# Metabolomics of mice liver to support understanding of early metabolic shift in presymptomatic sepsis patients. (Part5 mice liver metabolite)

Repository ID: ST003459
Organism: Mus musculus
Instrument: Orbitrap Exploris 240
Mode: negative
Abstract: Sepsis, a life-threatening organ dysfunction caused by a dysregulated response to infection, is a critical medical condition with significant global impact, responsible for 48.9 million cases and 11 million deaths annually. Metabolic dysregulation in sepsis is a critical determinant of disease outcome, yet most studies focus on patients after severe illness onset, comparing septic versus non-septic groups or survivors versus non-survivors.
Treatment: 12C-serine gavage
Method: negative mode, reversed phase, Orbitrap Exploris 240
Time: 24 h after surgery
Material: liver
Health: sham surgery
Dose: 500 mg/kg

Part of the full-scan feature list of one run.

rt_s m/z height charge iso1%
16 172.868 9.5e4 - -
16 298.835 8.8e4 - -
16 330.887 8.5e4 - -
16 349.836 7.8e4 - -
16 210.884 7.3e4 - -
16 100.904 7.3e4 - -
16 207.919 7.0e4 - -
16 189.932 6.1e4 - -
16 197.890 5.7e4 - -
16 153.900 5.6e4 - -
16 316.801 5.3e4 - -
16 252.830 5.0e4 - -
16 161.885 4.9e4 - -
16 562.728 4.8e4 - -
16 297.827 4.4e4 - -
16 142.897 4.0e4 - -
16 318.798 3.9e4 - -
16 193.877 3.7e4 - -
16 325.833 3.6e4 - -
16 340.836 3.0e4 - -
16 126.881 1.3e5 - -
16 128.878 9.3e4 - -
16 159.887 7.1e4 - -
16 212.882 5.4e4 - -
16 255.770 5.2e4 - -
16 564.727 3.1e4 - -
16 171.941 3.0e4 - -
17 178.880 7.6e4 - -
17 200.933 7.3e4 - -
17 342.833 2.9e4 - -
18 170.871 1.7e5 - -
18 234.761 1.3e5 - -
18 230.766 1.1e5 - -
18 138.860 7.8e4 - -
18 270.866 5.7e4 - -
18 236.759 5.4e4 - -
18 142.947 4.4e4 - -
18 334.838 1.2e5 - -
18 196.941 1.1e5 - -
18 336.835 4.4e4 - -
18 260.838 3.5e4 - -
18 253.773 3.5e4 - -
19 187.861 4.5e4 - -
19 172.938 4.2e4 - -
19 343.870 3.5e4 - -
19 169.945 3.3e4 - -
19 320.859 3.1e4 - -
20 159.869 1.3e5 - -
20 197.940 9.6e4 - -
20 180.879 3.9e4 - -
21 461.795 1.3e5 1 24
21 215.927 3.9e4 - -
21 301.885 3.0e4 - -
22 387.794 3.1e4 - -
23 168.946 3.6e4 - -
23 189.858 3.3e4 - -
26 116.928 1.8e5 - -
30 123.902 1.6e5 - -
32 315.864 9.2e4 - -
34 459.799 3.5e4 - -
34 100.905 3.2e4 - -
35 98.907 9.2e4 - -
35 320.865 3.1e4 - -
37 143.884 9.8e4 - -
38 189.871 1.3e5 - -
40 257.819 4.1e4 - -
40 255.822 3.9e4 - -
40 221.842 1.1e5 - -
41 161.850 1.6e5 - -
41 195.907 5.0e4 - -
41 224.921 3.3e4 - -
42 151.897 4.2e4 - -
42 159.894 3.3e4 - -
42 119.908 3.0e4 - -
43 102.934 9.1e4 - -
43 171.879 4.4e4 - -
43 145.941 5.6e4 - -
45 500.785 4.2e4 - -
45 455.759 3.6e4 - -
47 155.910 6.4e4 - -
49 455.787 3.9e4 - -
51 129.867 1.4e5 - -
51 145.881 6.0e4 - -
51 141.913 5.9e4 - -
51 122.894 4.8e4 - -
51 87.925 4.0e4 - -
51 208.935 3.4e4 - -
51 216.871 3.1e4 - -
51 123.902 1.6e5 - -
51 133.907 1.2e5 - -
51 123.878 9.0e4 - -
51 169.907 8.9e4 - -
51 265.890 7.9e4 - -
51 252.916 7.9e4 - -
51 352.853 7.4e4 - -
51 165.844 6.1e4 - -
51 210.879 5.5e4 - -
51 195.811 5.0e4 - -
51 309.856 4.2e4 - -
51 191.867 3.3e4 - -
51 173.876 3.3e4 - -
55 160.842 1.3e5 - -
55 162.839 1.3e5 - -
56 219.845 1.5e5 - -
56 265.851 4.4e4 - -
56 183.848 3.1e4 - -
56 223.902 1.4e5 - -
56 238.875 1.3e5 - -
56 148.879 9.2e4 - -
56 293.885 8.5e4 - -
56 242.887 6.6e4 - -
56 197.808 6.3e4 - -
56 228.846 5.4e4 - -
56 230.843 4.4e4 - -
57 163.847 1.5e5 - -
57 209.834 1.3e5 - -
57 91.912 9.8e4 - -
57 213.873 9.2e4 - -
57 283.856 4.7e4 - -
57 240.872 3.9e4 - -
57 150.876 3.1e4 - -
59 246.965 4.7e4 - -
59 267.887 2.9e4 - -
60 233.931 1.6e5 - -
60 173.926 1.0e5 - -
60 205.936 7.4e4 - -
60 103.920 5.7e4 - -
60 157.863 5.1e4 - -
60 161.926 3.9e4 - -
60 159.860 3.5e4 - -
60 191.936 3.2e4 - -
61 320.886 1.8e5 - -
61 136.872 1.6e5 - -
61 114.989 1.5e5 - -
61 134.875 1.3e5 - -
61 302.874 1.2e5 - -
61 294.880 1.1e5 1 29
61 248.904 1.1e5 - -
61 434.867 9.6e4 - -
61 180.862 8.7e4 - -
61 275.906 8.6e4 - -
61 303.913 8.6e4 - -
61 178.865 6.6e4 - -
61 365.884 5.7e4 - -
61 306.869 5.6e4 - -
61 178.949 5.5e4 - -
61 450.842 5.1e4 - -
61 117.936 4.8e4 - -
61 138.869 3.9e4 - -
61 182.859 3.6e4 - -
61 144.904 3.2e4 - -
61 140.868 3.1e4 - -
61 436.867 3.0e4 - -
61 110.943 2.9e4 - -
62 172.830 1.6e5 - -
62 466.817 3.5e4 - -
62 85.947 5.6e4 - -
65 426.839 6.8e4 - -
65 192.929 5.4e4 - -
65 442.813 4.7e4 - -
65 84.991 4.0e4 - -
65 159.869 1.7e5 - -
65 196.894 7.6e4 - -
65 258.038 5.7e4 - -
67 201.071 1.6e5 - -
67 177.845 1.3e5 - -
67 179.842 1.2e5 - -
67 203.087 8.4e4 - -
67 131.046 7.5e4 - -
67 203.074 7.4e4 - -
67 225.062 6.8e4 - -
68 300.049 1.8e5 - -
68 96.960 1.5e5 - -
68 269.938 9.4e4 - -
68 79.958 7.2e4 - -
68 129.867 6.9e4 - -
69 193.035 1.7e5 - -
69 259.816 1.1e5 - -
69 219.846 1.0e5 - -
69 310.941 9.7e4 - -
69 138.860 9.5e4 - -
69 186.934 1.7e5 - -
69 189.940 1.7e5 - -
69 177.913 1.4e5 - -
69 191.067 7.1e4 - -
69 108.012 6.1e4 - -
69 85.947 4.9e4 - -
69 203.937 4.0e4 - -
70 221.903 1.5e5 - -
70 172.830 1.5e5 - -
70 183.848 1.5e5 - -
70 126.881 1.4e5 - -
70 558.065 1.3e5 - -
70 233.971 1.2e5 - -
70 170.871 1.1e5 - -
70 185.845 1.1e5 - -
70 299.919 1.1e5 - -
70 214.902 1.0e5 - -
70 128.878 9.9e4 - -
70 174.829 6.2e4 - -
